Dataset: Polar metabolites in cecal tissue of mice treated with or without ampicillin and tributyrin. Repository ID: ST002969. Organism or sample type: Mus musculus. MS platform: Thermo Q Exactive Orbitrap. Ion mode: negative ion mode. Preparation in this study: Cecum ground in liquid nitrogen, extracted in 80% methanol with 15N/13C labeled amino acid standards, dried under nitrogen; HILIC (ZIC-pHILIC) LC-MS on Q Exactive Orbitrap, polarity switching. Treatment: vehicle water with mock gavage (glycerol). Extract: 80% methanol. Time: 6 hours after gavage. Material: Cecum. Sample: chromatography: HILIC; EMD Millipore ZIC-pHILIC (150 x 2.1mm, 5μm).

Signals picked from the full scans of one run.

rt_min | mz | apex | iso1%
3.68 | 85.004 | 4.2e4 | -
3.68 | 160.052 | 3.9e4 | -
3.68 | 201.077 | 3.7e4 | -
3.68 | 79.030 | 3.6e4 | -
3.68 | 176.986 | 3.5e4 | -
3.68 | 135.056 | 3.3e4 | -
3.68 | 793.548 | 4.9e4 | -
3.68 | 484.277 | 4.5e4 | 19
3.71 | 121.030 | 1.6e5 | -
3.71 | 61.007 | 8.0e4 | -
3.74 | 144.992 | 9.7e4 | -
3.74 | 76.970 | 3.8e4 | -
3.74 | 124.007 | 3.5e4 | -
3.74 | 195.030 | 3.4e4 | -
3.74 | 105.961 | 3.4e4 | -
3.75 | 483.273 | 1.4e5 | -
3.75 | 724.989 | 5.7e4 | -
3.75 | 723.981 | 4.6e4 | -
3.77 | 242.013 | 3.4e5 | 10
3.77 | 223.028 | 3.3e4 | -
3.80 | 111.009 | 6.2e4 | -
3.83 | 150.067 | 1.4e5 | -
3.83 | 93.010 | 8.8e4 | -
3.83 | 164.047 | 5.7e4 | -
3.83 | 138.031 | 4.6e4 | -
3.83 | 202.073 | 3.6e4 | -
3.83 | 148.063 | 3.4e4 | -
3.86 | 100.946 | 1.8e5 | -
3.86 | 61.008 | 1.4e5 | -
3.90 | 724.489 | 4.9e4 | -
3.90 | 617.475 | 3.4e4 | 20
3.92 | 129.092 | 1.2e5 | -
3.92 | 93.010 | 8.1e4 | -
3.92 | 143.071 | 7.0e4 | -
3.93 | 466.308 | 3.4e4 | -
3.96 | 101.061 | 3.2e5 | -
3.96 | 68.014 | 3.2e5 | -
3.96 | 133.052 | 2.8e5 | -
3.96 | 66.010 | 2.3e5 | -
3.96 | 69.009 | 1.9e5 | -
3.96 | 119.062 | 6.5e4 | -
3.96 | 94.041 | 6.0e4 | -
3.96 | 80.026 | 5.7e4 | -
3.96 | 221.082 | 5.6e4 | -
3.96 | 158.047 | 4.2e4 | -
3.96 | 135.056 | 3.9e4 | -
3.96 | 98.956 | 3.8e4 | -
3.96 | 160.052 | 3.7e4 | -
3.96 | 151.063 | 3.5e4 | -
3.99 | 93.035 | 3.5e5 | 8
3.99 | 68.996 | 2.8e5 | -
3.99 | 61.009 | 1.4e5 | -
3.99 | 79.957 | 1.2e5 | -
3.99 | 569.006 | 2.6e5 | 22
3.99 | 869.555 | 1.5e5 | 31
3.99 | 469.296 | 1.3e5 | -
3.99 | 867.541 | 3.9e4 | -
3.99 | 746.559 | 3.4e4 | -
4.02 | 173.991 | 1.9e5 | -
4.02 | 573.000 | 9.3e4 | -
4.05 | 93.009 | 6.9e4 | -
4.05 | 169.087 | 5.0e4 | -
4.05 | 60.931 | 4.6e4 | -
4.05 | 159.103 | 4.5e4 | -
4.08 | 187.098 | 7.0e4 | -
4.08 | 165.019 | 5.4e4 | -
4.08 | 103.040 | 3.4e4 | -
4.11 | 196.025 | 1.1e5 | -
4.11 | 155.071 | 8.0e4 | -
4.11 | 843.541 | 7.8e4 | -
4.14 | 321.044 | 2.8e5 | 19
4.14 | 131.036 | 1.9e5 | -
4.14 | 148.063 | 4.3e4 | -
4.14 | 190.073 | 4.2e4 | -
4.14 | 188.094 | 4.0e4 | -
4.14 | 119.025 | 4.0e4 | -
4.14 | 188.002 | 4.0e4 | -
4.14 | 212.094 | 3.8e4 | -
4.14 | 225.089 | 3.6e4 | -
4.14 | 871.534 | 2.6e5 | 49
4.14 | 871.574 | 6.3e4 | -
4.14 | 470.299 | 4.4e4 | -
4.17 | 270.117 | 5.1e4 | -
4.17 | 287.089 | 3.4e4 | -
4.20 | 175.098 | 1.1e5 | -
4.20 | 116.035 | 3.8e4 | -
4.20 | 293.016 | 3.5e4 | -
4.23 | 197.049 | 7.0e4 | -
4.23 | 338.197 | 4.0e4 | -
4.24 | 873.548 | 1.0e5 | 47
4.24 | 869.519 | 5.8e4 | -
4.26 | 333.008 | 1.6e5 | 13
4.26 | 297.134 | 1.1e5 | -
4.26 | 173.118 | 3.4e4 | -
4.29 | 123.902 | 1.0e5 | -
4.29 | 343.140 | 7.7e4 | -
4.29 | 125.900 | 4.9e4 | -
4.29 | 151.040 | 4.5e4 | -
4.29 | 167.002 | 3.5e4 | -
4.32 | 134.036 | 3.4e5 | -
